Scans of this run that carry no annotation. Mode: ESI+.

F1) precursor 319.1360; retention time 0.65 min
126.0917/6  131.0013/6  149.0572/7  150.0609/6  155.1185/7  156.1007/6  157.0825/12  189.0399/6  191.0575/12  203.0590/8  207.0174/6  209.0686/8  211.0872/14  217.0334/6  217.0729/6  219.0534/10  247.0096/8  319.1369/100

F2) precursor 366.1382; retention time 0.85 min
105.0314/5  127.0377/5  144.0814/5  146.0614/9  157.0842/5  167.0712/4  181.0804/6  183.0986/100  184.1016/7  188.0699/9  207.0607/24  208.0642/6  209.0775/10  221.0300/4  233.0748/11  289.0438/4  364.1562/7  366.1420/6

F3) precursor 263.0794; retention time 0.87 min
105.0350/3  123.0934/4  127.0512/3  145.0151/3  161.0464/3  165.1030/21  180.0899/3  181.0523/3  187.0295/3  189.0418/7  191.0617/3  199.0645/4  205.0399/4  207.0518/4  217.0770/11  234.9481/7  244.9338/4  261.1306/100

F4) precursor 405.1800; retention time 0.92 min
143.1067/3  181.0527/7  199.0638/43  200.0668/4  217.0743/100  218.0771/8  227.0591/8  235.0850/30  236.0882/3  245.0697/77  246.0723/7  263.0800/34  264.0818/3  341.1639/4  359.1741/2

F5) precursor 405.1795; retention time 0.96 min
143.1055/2  181.0525/7  199.0636/44  200.0680/5  217.0745/100  218.0784/9  227.0592/9  235.0846/33  236.0879/3  245.0692/82  246.0732/9  263.0798/41  264.0844/4  341.1631/5

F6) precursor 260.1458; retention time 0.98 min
109.0409/3  118.0460/20  125.0955/7  127.0513/14  143.1060/4  144.0622/14  151.0700/7  159.0326/3  162.0808/12  171.0856/100  173.0479/4  180.0904/53  181.0531/5  191.0589/5  199.0638/28  217.0743/47  218.0777/4  235.0845/9

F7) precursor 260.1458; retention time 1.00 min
107.0852/4  118.0461/20  125.0950/8  127.0513/15  143.1060/4  144.0617/16  147.0325/4  151.0690/6  159.0328/4  162.0802/13  171.0854/100  173.0477/4  180.0907/49  181.0525/6  191.0600/5  199.0633/28  217.0744/56  235.0859/8

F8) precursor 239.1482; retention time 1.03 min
105.0328/36  108.0676/21  118.0465/43  125.0960/18  127.0525/28  137.1063/24  144.0590/14  162.0834/15  171.0851/67  177.1384/28  180.0887/28  181.0525/24  199.0656/33  205.1340/41  217.0743/100  223.1444/33  235.0864/19  237.1605/16

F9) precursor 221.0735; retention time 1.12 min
97.0638/9  98.9756/9  119.0589/12  132.0678/16  133.0233/8  137.0599/7  160.0637/28  161.0680/9  170.9645/7  174.9856/7  176.0558/9  177.0628/13  181.0408/8  194.9937/8  203.0549/7  205.0600/100  206.0654/23  219.1107/8

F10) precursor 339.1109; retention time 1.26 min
105.0322/9  121.0253/8  123.0446/7  139.0388/8  179.0686/12  181.0826/37  182.0808/9  183.0990/91  203.0602/11  211.0291/7  215.0217/7  217.0755/9  229.0372/13  245.0668/8  247.0492/9  337.1043/100  337.1812/7  339.1112/11

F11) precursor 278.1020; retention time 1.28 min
84.9607/3  105.0335/3  123.0424/3  134.9413/3  139.0381/2  149.0207/5  188.9742/2  198.9299/11  216.9417/16  234.9516/100  235.9516/12  236.9507/11  252.9298/2  252.9614/34  253.9619/2  254.9588/3  259.1125/2  276.1646/3

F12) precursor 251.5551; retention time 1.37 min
95.0486/6  123.0434/11  132.0796/7  136.0748/9  139.0379/37  160.0757/6  174.9846/7  178.0870/13  184.0046/6  185.0518/6  197.0126/6  198.9288/10  202.0145/5  203.0619/6  209.0080/6  216.9406/13  227.0215/15  234.9516/100

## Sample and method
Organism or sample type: Homo sapiens
Mass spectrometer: impact
Study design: Untargeted LC-MS/MS metabolomics of human urine and stool samples from people with type 1 diabetes and non-diabetic controls, with normal or overweight status. The design supports comparing disease groups and body-weight groups.
This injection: material: Stool; method: C18 RP-UHPLC, positive mode, Bruker Maxis Impact
Data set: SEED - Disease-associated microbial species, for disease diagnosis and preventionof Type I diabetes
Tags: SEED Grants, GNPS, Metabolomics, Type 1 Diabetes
